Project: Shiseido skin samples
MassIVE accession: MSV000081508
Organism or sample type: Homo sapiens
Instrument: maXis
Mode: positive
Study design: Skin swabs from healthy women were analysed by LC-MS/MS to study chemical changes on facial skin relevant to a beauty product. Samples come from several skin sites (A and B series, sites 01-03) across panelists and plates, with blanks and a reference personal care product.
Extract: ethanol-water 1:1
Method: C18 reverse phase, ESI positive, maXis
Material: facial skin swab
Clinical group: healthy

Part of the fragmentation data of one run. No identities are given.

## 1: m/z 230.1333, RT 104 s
1. 95.086 999
2. 116.068 482
3. 140.110 241
4. 123.095 222
5. 191.009 218
6. 123.081 178
7. 201.913 178
8. 141.092 161
9. 167.067 140
10. 192.092 140
11. 96.082 134
12. 202.922 134
13. 185.164 96
14. 86.096 48

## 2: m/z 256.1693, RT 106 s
1. 239.147 999
2. 240.152 115
3. 133.084 114
4. 177.110 39
5. 89.060 33

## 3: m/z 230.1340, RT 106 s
1. 95.084 999
2. 116.068 963
3. 191.939 502
4. 96.096 394
5. 86.111 378
6. 123.077 366
7. 228.024 354
8. 99.988 334
9. 213.040 334
10. 147.040 283
11. 185.171 247
12. 108.889 72
13. 214.062 52

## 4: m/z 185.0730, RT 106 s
1. 185.077 999
2. 140.106 497
3. 144.998 166
4. 143.994 135
5. 162.007 86
6. 148.970 82
7. 95.084 80
8. 168.107 80
9. 84.958 77
10. 167.018 77
11. 165.966 46

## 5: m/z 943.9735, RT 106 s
1. 403.023 999
2. 787.989 921
3. 517.016 902
4. 839.280 882
5. 475.422 844
6. 796.580 543
7. 173.076 456
8. 120.886 349
9. 931.011 330
10. 907.944 175
11. 794.965 155

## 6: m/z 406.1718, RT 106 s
1. 183.116 999
2. 301.137 290
3. 397.166 216
4. 215.886 214
5. 312.874 205
6. 353.180 205
7. 214.112 196
8. 208.002 185
9. 239.115 185
10. 211.113 180
11. 341.238 171
12. 331.216 166
13. 168.094 164
14. 377.153 149
15. 305.851 135
16. 370.888 126
17. 388.901 110
18. 221.096 99
19. 318.092 79
20. 264.109 70
21. 133.086 63
22. 389.902 52
23. 378.847 40

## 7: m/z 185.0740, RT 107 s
1. 185.077 999
2. 148.059 250
3. 140.104 185
4. 162.005 130
5. 168.072 130
6. 166.987 40

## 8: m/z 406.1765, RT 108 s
1. 183.112 999
2. 383.677 450
3. 267.122 365
4. 139.060 356
5. 225.042 321
6. 319.085 321
7. 211.068 309
8. 270.146 309
9. 274.885 297
10. 292.898 278
11. 298.143 278
12. 110.068 275
13. 348.076 269
14. 102.051 259
15. 233.059 259
16. 404.479 259
17. 260.087 256
18. 159.092 250
19. 404.221 247
20. 289.064 240
21. 368.904 231
22. 400.191 231
23. 277.098 225
24. 365.431 225
25. 351.876 219
26. 378.187 219
27. 316.922 212
28. 138.086 206

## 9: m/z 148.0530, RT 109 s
1. 139.050 999
2. 135.046 138
3. 145.017 136
4. 98.007 125
5. 130.082 116
6. 84.960 106

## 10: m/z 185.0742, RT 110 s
1. 185.077 999
2. 140.106 291
3. 162.002 154
4. 143.997 120
5. 166.074 120
6. 84.960 113
7. 143.954 111
8. 95.084 80
9. 98.973 80
10. 83.021 79
11. 124.035 74
12. 149.012 70
13. 168.994 68
14. 123.077 67
15. 167.103 67
16. 93.072 59

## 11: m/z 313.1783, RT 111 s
1. 313.182 999
2. 207.126 316
3. 259.030 131
4. 272.133 126
5. 171.100 125
6. 145.097 124
7. 146.089 109
8. 123.079 103
9. 205.065 98
10. 215.144 98
11. 295.180 93
12. 119.072 87
13. 149.063 86
14. 269.915 85
15. 295.042 85
16. 297.137 85
17. 287.018 82
18. 265.082 78
19. 278.963 78
20. 282.087 73
21. 225.127 67
22. 296.896 63
23. 178.116 60
24. 183.119 59
25. 195.123 57
26. 248.197 54
27. 101.056 51
28. 248.943 41

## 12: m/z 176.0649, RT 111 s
1. 154.057 999
2. 132.043 796
3. 172.894 430
4. 125.004 366
5. 146.960 343
6. 156.975 294
7. 158.004 235
8. 159.969 163
9. 167.059 68

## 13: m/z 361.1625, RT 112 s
1. 361.158 999
2. 209.086 509
3. 359.258 406
4. 285.058 402
5. 326.924 375
6. 345.129 368
7. 181.048 356
8. 301.137 348
9. 343.204 348
10. 203.104 325
11. 316.094 280
12. 119.068 276
13. 221.059 260
14. 270.185 256
15. 188.094 249
16. 128.078 245
17. 170.080 234
18. 295.192 234
19. 343.081 218
20. 359.210 218
21. 341.199 207
22. 322.074 180
23. 347.138 138
24. 297.166 126
25. 89.055 111
26. 347.277 46
27. 336.804 42

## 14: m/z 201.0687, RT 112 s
1. 177.012 999
2. 125.958 769
3. 184.973 615
4. 167.021 571
5. 159.967 395
6. 177.998 209

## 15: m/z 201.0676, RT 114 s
1. 183.151 999
2. 176.976 991
3. 166.966 835
4. 177.976 803
5. 182.994 786
6. 117.990 688
7. 194.993 663
8. 184.967 573
9. 165.050 565
10. 196.983 565
11. 178.981 532
12. 89.962 434
13. 133.879 147

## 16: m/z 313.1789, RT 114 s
1. 145.084 999
2. 101.059 792
3. 133.086 729
4. 151.096 689
5. 207.121 501
6. 311.127 369
7. 163.101 296
8. 251.014 263
9. 251.147 261
10. 107.072 252
11. 216.016 249
12. 304.676 249
13. 215.014 247
14. 189.118 235
15. 239.073 226
16. 230.921 214
17. 158.094 202
18. 263.945 202
19. 215.145 197
20. 264.968 197
21. 181.108 195
22. 228.090 188
23. 190.116 186
24. 277.089 183
25. 239.113 179
26. 195.109 174
27. 219.052 164
28. 246.902 155

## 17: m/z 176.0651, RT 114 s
1. 176.069 999
2. 132.043 205
3. 154.056 198
4. 110.059 72
5. 126.042 72
6. 141.045 66
7. 146.022 65
8. 145.021 56
9. 113.072 56
10. 116.067 54
11. 127.011 34
12. 154.153 19
13. 157.008 16

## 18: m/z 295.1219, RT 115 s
1. 166.085 999
2. 167.087 219
3. 130.049 181
4. 121.082 164
5. 120.079 147
6. 186.089 145
7. 249.152 116
8. 125.049 109
9. 275.918 94
10. 130.906 92
11. 132.102 91
12. 192.046 86
13. 204.105 84
14. 249.283 84
15. 248.929 82
16. 231.063 77
17. 249.133 69
18. 237.118 67
19. 227.073 60
20. 250.165 58
21. 285.190 45
22. 169.014 43
23. 151.082 34

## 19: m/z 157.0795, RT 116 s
1. 157.082 999
2. 95.085 145
3. 123.081 120
4. 133.976 57
5. 106.994 54
6. 136.948 51
7. 84.959 36
8. 116.928 34

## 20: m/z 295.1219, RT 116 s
1. 166.086 999
2. 120.080 453
3. 136.075 278
4. 176.899 189
5. 167.086 182
6. 278.102 179
7. 277.129 169
8. 149.058 161
9. 130.057 148
10. 157.127 147
11. 186.087 147
12. 265.093 147
13. 283.922 140
14. 185.106 129
15. 249.159 126
16. 131.047 119
17. 107.045 116
18. 155.072 101
19. 91.053 95
20. 235.146 94
21. 282.102 94
22. 168.082 92
23. 286.072 92
24. 276.935 89
25. 276.169 81
26. 274.072 78

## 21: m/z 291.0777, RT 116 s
1. 139.037 999
2. 291.081 376
3. 289.159 211
4. 230.177 201
5. 263.922 201
6. 259.113 153
7. 157.079 151
8. 249.073 151
9. 173.022 149
10. 285.924 147
11. 231.115 143
12. 264.075 134
13. 165.054 130
14. 189.057 124
15. 147.044 122
16. 157.047 116
17. 180.066 103
18. 264.112 103
19. 140.044 97
20. 289.125 81
21. 221.057 79
22. 288.861 79
23. 274.186 41

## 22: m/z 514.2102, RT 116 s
1. 148.060 999
2. 505.221 866
3. 505.714 783
4. 102.059 635
5. 235.090 567
6. 110.068 502
7. 431.681 493
8. 351.134 475
9. 189.086 450
10. 183.108 364
11. 336.136 364
12. 93.053 345
13. 400.168 324
14. 287.183 318
15. 386.108 318
16. 472.238 318
17. 503.474 318
18. 153.073 305
19. 175.025 302
20. 401.151 302
21. 201.081 293
22. 406.892 290
23. 106.054 287
24. 362.989 284
25. 130.066 280
26. 166.060 278
27. 479.691 271
28. 487.680 271

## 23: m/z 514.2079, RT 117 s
1. 148.058 999
2. 235.094 451
3. 440.693 431
4. 211.104 352
5. 331.348 297
6. 400.157 292
7. 438.835 269
8. 247.205 261
9. 400.661 254
10. 505.227 246
11. 102.051 241
12. 386.083 238
13. 413.668 238
14. 511.465 233
15. 402.096 226
16. 466.798 226
17. 306.836 215
18. 334.858 208
19. 496.681 193
20. 418.182 188
21. 178.147 185
22. 301.152 185
23. 453.358 185
24. 311.089 183
25. 413.813 183
26. 290.129 180
27. 203.055 177
28. 263.063 177

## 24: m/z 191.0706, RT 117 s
1. 191.073 999
2. 160.058 625
3. 138.042 319
4. 132.041 288
5. 174.974 198
6. 167.034 186
7. 84.964 172
8. 123.039 170
9. 145.047 162
10. 169.058 146
11. 172.947 146
12. 149.947 144
13. 146.071 142
14. 143.996 125
15. 147.047 115
16. 162.043 79
17. 161.199 40

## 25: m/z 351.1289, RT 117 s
1. 349.185 999
2. 237.064 624
3. 313.376 602
4. 329.205 528
5. 263.073 494
6. 253.103 471
7. 332.888 471
8. 193.037 466
9. 173.047 460
10. 88.037 403
11. 273.137 403
12. 295.881 403
13. 208.097 380
14. 296.869 375
15. 343.666 363
16. 175.025 358
17. 269.188 335
18. 319.076 329
19. 331.075 318
20. 314.384 307
21. 260.039 295
22. 309.101 295
23. 122.060 284
24. 309.691 233
25. 327.879 182
26. 307.808 62

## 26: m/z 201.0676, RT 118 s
1. 159.972 999
2. 165.098 975
3. 189.038 927
4. 194.994 807
5. 190.938 566
6. 165.042 445

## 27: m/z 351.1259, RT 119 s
1. 269.108 999
2. 175.011 728
3. 238.080 728
4. 237.064 675
5. 215.022 609
6. 241.066 523
7. 261.051 503
8. 303.169 503
9. 219.061 476
10. 289.100 476
11. 207.054 443
12. 270.100 443
13. 176.985 410
14. 248.812 390
15. 349.195 390
16. 307.107 384
17. 332.891 377
18. 333.296 377
19. 331.222 364
20. 292.822 357
21. 298.866 351
22. 144.097 337
23. 263.081 324
24. 266.144 324
25. 297.982 304
26. 253.164 298
27. 293.142 132
28. 321.843 99

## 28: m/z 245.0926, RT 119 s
1. 245.095 999
2. 86.096 211
3. 221.923 149
4. 199.033 133
5. 219.035 116
6. 241.001 115
7. 227.006 88
8. 225.973 75
9. 229.116 72

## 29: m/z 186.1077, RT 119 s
1. 140.107 999
2. 95.088 183
3. 102.970 181
4. 162.007 181
5. 141.106 166
6. 163.013 151
7. 162.996 42

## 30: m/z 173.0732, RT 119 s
1. 173.075 999
2. 151.055 196
3. 143.116 119
4. 138.962 98
5. 151.934 84
6. 155.917 29
